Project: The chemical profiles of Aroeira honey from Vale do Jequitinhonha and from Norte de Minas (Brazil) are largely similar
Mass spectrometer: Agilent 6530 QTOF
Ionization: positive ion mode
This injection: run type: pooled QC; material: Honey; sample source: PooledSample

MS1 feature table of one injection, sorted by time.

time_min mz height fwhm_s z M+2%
8.63 244.098 1.7e3 4 - -
8.63 103.055 1.4e3 7 - -
8.63 365.135 1.4e3 5 - -
8.63 441.802 1.4e3 13 - -
8.63 365.103 1.3e3 6 - -
8.63 141.959 1.1e3 22 - -
8.63 376.158 1.1e3 4 - -
8.64 297.087 1.1e3 6 - -
8.64 297.031 1.1e3 11 - -
8.64 207.032 1.1e3 12 - -
8.65 217.106 1.5e3 31 - -
8.65 265.027 1.4e3 12 - -
8.66 112.954 1.7e3 12 - -
8.66 391.182 1.1e3 5 - -
8.67 431.182 4.4e3 7 1 -
8.67 128.952 1.8e3 65 - -
8.67 303.141 1.1e3 8 - -
8.68 280.146 1.7e3 3 - -
8.68 126.967 1.2e3 4 - -
8.68 162.056 4.3e3 4 1 -
8.68 287.106 2.1e3 5 - -
8.69 405.164 3.2e3 4 - -
8.69 261.131 2.0e3 22 - -
8.69 279.160 1.5e3 14 - -
8.69 403.148 1.2e3 2 - -
8.70 141.003 1.8e3 19 - -
8.70 194.118 1.7e3 5 - -
8.70 177.091 1.7e3 4 - -
8.70 347.085 1.5e3 11 - -
8.70 304.127 1.4e3 3 - -
8.70 319.132 1.4e3 9 - -
8.70 229.069 1.1e3 6 - -
8.71 265.024 1.3e3 12 - -
8.71 109.069 1.2e3 9 - -
8.72 256.110 2.3e3 5 - -
8.73 275.146 4.4e3 7 - -
8.73 522.190 1.6e3 4 - -
8.73 127.037 1.2e3 5 - -
8.74 311.138 1.2e3 11 - -
8.74 158.061 2.1e3 5 - -
8.74 334.108 1.8e3 28 - -
8.75 271.109 2.8e3 4 - -
8.75 211.087 2.6e3 4 - -
8.75 290.170 1.4e3 5 - -
8.76 149.060 1.6e3 3 - -
8.76 201.124 1.1e3 17 - -
8.77 216.980 1.1e3 13 - -
8.78 263.138 1.7e3 7 - -
8.79 266.129 3.9e3 4 - -
8.79 155.154 3.6e3 8 - -
8.79 376.101 1.8e3 5 - -
8.79 267.132 1.2e3 4 - -
8.79 246.148 1.1e3 3 - -
8.79 355.072 1.4e3 3 - -
8.80 152.902 1.3e3 6 - -
8.80 193.932 1.1e3 6 - -
8.81 554.968 3.3e3 5 1 74
8.81 284.070 2.6e3 5 - -
8.81 387.148 1.4e3 9 - -
8.81 175.920 1.1e3 5 - -
8.82 285.063 2.5e3 6 - -
8.82 552.971 2.5e3 4 1 -
8.82 309.127 1.2e3 4 - -
8.83 465.187 1.7e3 10 - -
8.83 151.112 1.5e3 8 - -
8.83 169.122 1.4e3 5 - -
8.83 273.121 1.1e3 4 - -
8.84 243.092 2.4e3 3 - -
8.84 123.117 2.1e3 7 - -
8.84 310.145 1.8e3 7 - -
8.84 255.114 1.3e3 4 - -
8.84 211.149 1.3e3 5 - -
8.84 341.070 1.5e3 5 - -
8.84 483.202 1.2e3 3 - -
8.84 149.062 1.1e3 3 - -
8.85 107.050 1.4e3 10 - -
8.85 347.081 1.3e3 5 - -
8.85 399.126 1.3e3 11 - -
8.85 411.167 1.2e3 10 - -
8.86 209.115 3.6e3 8 - -
8.86 414.270 2.5e3 7 - -
8.86 407.139 2.0e3 5 - -
8.86 429.168 1.8e3 9 - -
8.86 483.036 1.5e3 5 - -
8.86 303.013 1.3e3 7 - -
8.86 401.074 1.3e3 6 - -
8.87 136.076 4.7e3 6 - -
8.87 236.985 4.4e3 5 - -
8.87 159.041 4.2e3 5 - -
8.87 205.029 3.9e3 5 - -
8.87 264.980 3.3e3 6 - -
8.87 156.034 2.5e3 5 - -
8.87 431.181 2.2e3 4 - -
8.87 193.018 1.9e3 4 - -
8.87 147.983 1.7e3 6 - -
8.87 285.001 1.5e3 7 - -
8.87 192.997 1.4e3 6 - -
8.87 569.152 1.4e3 4 - -
8.87 538.140 1.3e3 3 - -
8.87 384.155 1.2e3 16 - -
8.87 351.099 1.1e3 10 - -
8.87 136.051 1.1e3 7 - -
8.88 208.990 4.2e3 5 - -
8.88 369.082 3.9e3 4 1 26
8.88 425.053 3.7e3 5 1 -
8.88 401.032 3.7e3 3 - -
8.88 607.110 3.6e3 4 - -
8.88 118.980 3.2e3 6 - -
8.88 253.030 2.8e3 5 - -
8.88 225.034 2.3e3 7 - -
8.88 629.093 2.1e3 4 - -
8.88 307.150 1.9e3 3 - -
8.88 207.031 1.9e3 11 - -
8.88 132.101 1.8e3 11 - -
8.88 583.133 1.8e3 3 - -
8.88 365.105 1.7e3 9 - -
8.88 108.057 1.4e3 5 - -
8.88 281.025 1.4e3 6 - -
8.88 143.049 1.3e3 4 - -
8.88 623.073 1.3e3 4 - -
8.88 441.300 1.2e3 11 - -
8.88 175.006 1.2e3 4 - -
8.88 210.960 1.1e3 6 - -
8.88 523.026 1.1e3 6 - -
8.88 827.117 1.1e3 4 - -
8.89 135.044 4.1e3 7 - -
8.89 403.069 3.7e3 4 1 -
8.89 254.952 3.0e3 6 - -
8.89 321.096 2.6e3 4 - -
8.89 238.979 2.6e3 7 - -
8.89 431.067 2.5e3 4 - -
8.89 501.049 2.2e3 4 - -
8.89 222.016 1.8e3 7 - -
8.89 334.109 1.8e3 9 - -
8.89 345.043 1.5e3 13 - -
8.89 275.126 1.5e3 4 - -
8.89 389.168 1.3e3 3 - -
8.89 316.951 1.3e3 4 - -
8.89 119.048 1.3e3 12 - -
8.90 287.109 2.2e3 4 - -
8.90 449.076 2.0e3 5 - -
8.90 535.238 2.0e3 4 - -
8.90 455.159 1.5e3 4 - -
8.90 223.001 2.1e3 7 - -
8.90 315.155 1.8e3 16 - -
8.90 170.072 1.3e3 5 - -
8.90 384.193 1.2e3 4 - -
8.90 148.035 1.2e3 4 - -
8.91 195.092 3.0e3 4 - -
8.91 287.111 1.9e3 15 - -
8.91 239.118 1.6e3 4 - -
8.91 355.127 1.2e3 6 - -
8.92 305.154 2.2e3 12 - -
8.92 143.072 2.1e3 4 - -
8.92 115.054 1.3e3 3 - -
8.92 329.115 1.2e3 9 - -
8.93 513.158 1.9e3 6 - -
8.93 234.035 1.8e3 2 - -
8.93 225.000 1.5e3 7 - -
8.94 130.065 4.7e3 4 - -
8.94 267.121 3.3e3 4 - -
8.94 175.121 1.7e3 5 - -
8.94 116.071 1.5e3 8 - -
8.94 233.136 1.2e3 6 - -
8.94 266.136 1.1e3 7 - -
8.95 299.103 2.4e3 4 - -
8.95 343.134 1.2e3 10 - -
8.95 365.157 1.1e3 6 - -
8.95 133.065 1.7e3 5 - -
8.95 134.895 1.2e3 3 - -
8.95 186.148 1.1e3 9 - -
8.95 316.996 1.1e3 11 - -
8.96 265.021 1.6e3 4 - -
8.96 151.076 1.5e3 6 - -
8.96 351.097 1.1e3 4 - -
8.97 327.202 3.6e3 5 - -
8.97 152.903 1.6e3 6 - -
8.97 345.152 1.3e3 3 - -
8.98 223.062 1.3e3 13 - -
8.99 128.050 2.8e3 5 - -
8.99 104.050 1.8e3 5 - -
9.00 351.136 2.2e3 3 1 -
9.00 409.153 1.4e3 5 - -
9.00 243.024 1.3e3 5 - -
9.01 257.125 3.0e3 5 - -
9.01 264.124 1.4e3 4 - -
9.01 127.007 1.2e3 3 - -
9.01 141.959 1.1e3 13 - -
9.01 153.128 4.4e3 3 1 -
9.01 451.214 4.1e3 3 - -
9.01 453.212 1.7e3 3 - -
9.01 209.085 1.5e3 5 - -
9.01 253.052 1.3e3 4 - -
9.01 166.960 1.3e3 8 - -
9.01 243.942 1.2e3 15 - -
9.01 103.055 1.2e3 11 - -
9.01 151.113 1.2e3 4 - -
9.01 142.950 1.1e3 4 - -
9.02 303.106 2.4e3 4 - -
9.02 325.073 2.3e3 5 - -
